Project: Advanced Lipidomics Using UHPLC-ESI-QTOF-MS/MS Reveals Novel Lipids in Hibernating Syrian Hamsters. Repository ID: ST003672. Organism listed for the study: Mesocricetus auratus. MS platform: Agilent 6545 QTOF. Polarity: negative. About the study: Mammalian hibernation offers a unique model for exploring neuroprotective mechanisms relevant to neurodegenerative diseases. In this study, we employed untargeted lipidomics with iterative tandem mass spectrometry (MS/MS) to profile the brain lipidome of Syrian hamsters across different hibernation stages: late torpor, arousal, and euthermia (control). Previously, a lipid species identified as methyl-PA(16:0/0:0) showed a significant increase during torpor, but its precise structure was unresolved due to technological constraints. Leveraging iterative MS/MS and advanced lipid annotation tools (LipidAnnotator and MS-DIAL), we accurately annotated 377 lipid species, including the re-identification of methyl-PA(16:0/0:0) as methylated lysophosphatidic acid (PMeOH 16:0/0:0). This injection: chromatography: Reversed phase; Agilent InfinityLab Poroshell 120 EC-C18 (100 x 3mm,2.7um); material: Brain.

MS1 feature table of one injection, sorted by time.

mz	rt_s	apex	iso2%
167.975	320	4.7e2	-
914.573	321	9.3e2	-
397.367	321	6.4e2	-
938.485	322	1.5e3	-
949.475	322	8.6e2	-
983.019	322	8.3e2	-
804.536	322	5.6e2	-
758.533	323	1.6e3	-
749.518	323	8.1e2	-
157.122	323	5.1e2	-
754.506	324	9.2e2	-
730.507	324	5.8e2	-
101.060	324	5.5e2	-
707.508	324	5.1e2	-
999.481	325	1.5e3	-
1051.974	325	1.2e3	-
571.414	325	1.1e3	-
919.485	325	8.5e2	-
1542.848	325	6.9e2	-
634.409	325	6.1e2	-
120.039	325	4.9e2	-
794.513	325	4.7e2	-
636.520	326	1.0e3	-
1040.484	326	9.5e2	-
115.920	326	9.1e2	-
703.490	326	7.3e2	-
1000.986	326	6.7e2	-
639.494	326	5.7e2	-
1062.464	326	5.6e2	-
1052.476	326	4.9e2	-
470.278	327	2.3e3	-
253.216	327	5.1e2	-
110.007	327	4.8e2	-
660.426	328	6.6e2	-
747.516	328	6.0e2	-
683.445	328	4.9e2	-
523.331	328	4.4e2	-
691.551	328	4.4e2	-
468.282	330	3.7e3	-
597.431	330	1.1e3	-
